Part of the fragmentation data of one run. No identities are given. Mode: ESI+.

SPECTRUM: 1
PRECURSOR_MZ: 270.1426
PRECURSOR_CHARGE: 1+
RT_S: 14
mz:234.9815 ab:5
mz:225.0347 ab:8
mz:214.0067 ab:15
mz:203.0531 ab:20
mz:165.0137 ab:16
mz:135.0032 ab:20
mz:116.9925 ab:25
mz:104.9925 ab:100
mz:96.9219 ab:32
mz:90.9767 ab:11
mz:82.9451 ab:38
mz:80.9480 ab:39
END

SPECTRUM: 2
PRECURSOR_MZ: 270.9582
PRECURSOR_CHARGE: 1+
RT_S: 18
mz:234.9816 ab:26
mz:214.0067 ab:25
mz:213.0000 ab:16
mz:203.0532 ab:5
mz:135.0033 ab:59
mz:116.9925 ab:6
mz:104.9925 ab:22
mz:96.9219 ab:7
mz:82.9451 ab:26
mz:80.9481 ab:100
END

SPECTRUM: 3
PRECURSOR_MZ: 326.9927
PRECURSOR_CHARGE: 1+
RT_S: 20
mz:248.0271 ab:9
mz:240.9528 ab:8
mz:234.9817 ab:5
mz:226.0431 ab:4
mz:212.9993 ab:9
mz:203.0528 ab:9
mz:196.0212 ab:18
mz:191.0407 ab:15
mz:182.9947 ab:8
mz:177.0701 ab:5
mz:176.0662 ab:71
mz:170.0429 ab:5
mz:158.9642 ab:17
mz:149.0188 ab:100
mz:148.0758 ab:4
mz:135.0032 ab:58
mz:133.0183 ab:4
mz:96.9218 ab:5
mz:82.9451 ab:32
mz:80.9481 ab:76
mz:64.9778 ab:7
mz:62.9822 ab:8
END

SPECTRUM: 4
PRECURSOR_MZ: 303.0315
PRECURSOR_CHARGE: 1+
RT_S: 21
mz:184.9802 ab:4
mz:177.0695 ab:13
mz:176.0661 ab:100
mz:149.0188 ab:14
mz:80.9480 ab:4
END

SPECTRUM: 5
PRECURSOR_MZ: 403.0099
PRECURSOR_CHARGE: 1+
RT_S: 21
mz:328.0890 ab:9
mz:323.3897 ab:8
mz:317.1410 ab:8
mz:227.0483 ab:12
mz:226.0452 ab:33
mz:191.0406 ab:11
mz:176.0661 ab:34
mz:154.9165 ab:7
mz:149.0188 ab:100
mz:126.8969 ab:7
mz:103.9652 ab:8
mz:91.8903 ab:13
mz:80.9480 ab:20
mz:66.0072 ab:7
mz:56.0355 ab:7
END

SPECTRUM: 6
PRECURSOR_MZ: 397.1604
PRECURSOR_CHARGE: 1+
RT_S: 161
mz:397.1607 ab:100
mz:337.8387 ab:4
mz:148.0795 ab:4
mz:146.0689 ab:4
mz:118.9066 ab:4
mz:77.0679 ab:3
END

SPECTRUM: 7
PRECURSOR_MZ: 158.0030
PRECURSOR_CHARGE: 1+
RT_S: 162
mz:158.0029 ab:3
mz:153.9563 ab:10
mz:149.9849 ab:3
mz:146.9616 ab:18
mz:135.9458 ab:33
mz:131.9746 ab:24
mz:129.9792 ab:3
mz:128.9511 ab:65
mz:125.9613 ab:9
mz:125.0029 ab:100
mz:114.9717 ab:4
mz:113.9640 ab:49
mz:111.9685 ab:6
mz:108.9586 ab:3
mz:107.9506 ab:11
mz:106.9921 ab:91
mz:105.9349 ab:3
mz:97.0078 ab:44
mz:90.9768 ab:7
mz:90.9478 ab:12
mz:88.9686 ab:12
mz:78.9973 ab:16
mz:73.9453 ab:4
mz:72.9375 ab:11
mz:72.0811 ab:6
mz:70.9582 ab:7
mz:70.0656 ab:3
mz:55.9349 ab:40
END

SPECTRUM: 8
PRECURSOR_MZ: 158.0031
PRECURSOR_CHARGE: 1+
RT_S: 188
mz:158.0030 ab:4
mz:153.9562 ab:7
mz:149.9850 ab:4
mz:146.9617 ab:16
mz:135.9459 ab:24
mz:131.9747 ab:19
mz:128.9511 ab:44
mz:125.9612 ab:8
mz:125.0029 ab:100
mz:115.9797 ab:4
mz:113.9639 ab:28
mz:111.9684 ab:4
mz:107.9507 ab:7
mz:106.9921 ab:72
mz:99.0440 ab:3
mz:97.0078 ab:39
mz:90.9767 ab:13
mz:90.9478 ab:10
mz:88.9685 ab:8
mz:78.9973 ab:14
mz:73.9453 ab:3
mz:73.0844 ab:8
mz:72.9374 ab:10
mz:72.0811 ab:15
mz:70.9582 ab:3
mz:70.0655 ab:4
mz:55.9349 ab:30
END

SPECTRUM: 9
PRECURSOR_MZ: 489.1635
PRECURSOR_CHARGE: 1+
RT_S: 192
mz:489.1630 ab:100
mz:471.9714 ab:6
mz:469.1503 ab:5
mz:454.2613 ab:5
mz:453.1853 ab:11
mz:352.3072 ab:6
mz:216.1494 ab:5
mz:187.8278 ab:6
mz:131.1341 ab:4
mz:90.9767 ab:7
END

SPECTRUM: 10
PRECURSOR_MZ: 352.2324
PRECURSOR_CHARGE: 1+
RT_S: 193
mz:352.2322 ab:100
mz:300.1736 ab:4
mz:293.2031 ab:16
mz:292.1997 ab:97
mz:285.3440 ab:4
mz:249.1938 ab:41
mz:232.0597 ab:4
mz:205.7810 ab:4
mz:180.1574 ab:4
mz:138.8633 ab:5
mz:115.9446 ab:4
mz:90.9766 ab:11
mz:81.9752 ab:3
mz:80.9480 ab:12
mz:78.0680 ab:5
mz:77.9496 ab:4
END

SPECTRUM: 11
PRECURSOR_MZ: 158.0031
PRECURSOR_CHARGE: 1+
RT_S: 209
mz:153.9560 ab:8
mz:149.9853 ab:3
mz:146.9616 ab:12
mz:141.9587 ab:3
mz:135.9459 ab:21
mz:131.9747 ab:17
mz:128.9511 ab:37
mz:125.9612 ab:4
mz:125.0029 ab:100
mz:113.9640 ab:35
mz:107.9506 ab:7
mz:106.9921 ab:98
mz:98.0965 ab:6
mz:97.0078 ab:35
mz:90.9768 ab:19
mz:90.9478 ab:10
mz:88.9685 ab:9
mz:78.9973 ab:18
mz:72.9374 ab:9
mz:72.0812 ab:4
mz:70.0654 ab:3
mz:55.9349 ab:27
END

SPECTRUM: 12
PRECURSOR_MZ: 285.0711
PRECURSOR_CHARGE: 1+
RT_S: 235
mz:285.0712 ab:61
mz:248.2821 ab:3
mz:242.0848 ab:10
mz:242.0719 ab:4
mz:241.0812 ab:100
mz:182.0679 ab:3
mz:177.1741 ab:3
mz:123.0809 ab:5
mz:104.9116 ab:3
mz:91.8901 ab:5
mz:80.9479 ab:4
END

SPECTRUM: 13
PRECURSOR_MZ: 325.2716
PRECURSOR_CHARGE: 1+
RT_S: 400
mz:325.2715 ab:100
mz:279.1761 ab:4
mz:228.2311 ab:5
mz:172.0287 ab:5
mz:162.1805 ab:4
mz:158.9642 ab:5
mz:97.9986 ab:4
mz:90.9768 ab:21
mz:80.9480 ab:10
mz:56.0360 ab:4
END

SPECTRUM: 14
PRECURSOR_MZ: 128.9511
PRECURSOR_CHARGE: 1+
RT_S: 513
mz:113.9639 ab:66
mz:111.9686 ab:4
mz:96.0094 ab:9
mz:87.0042 ab:100
mz:86.0065 ab:6
mz:77.9990 ab:12
END
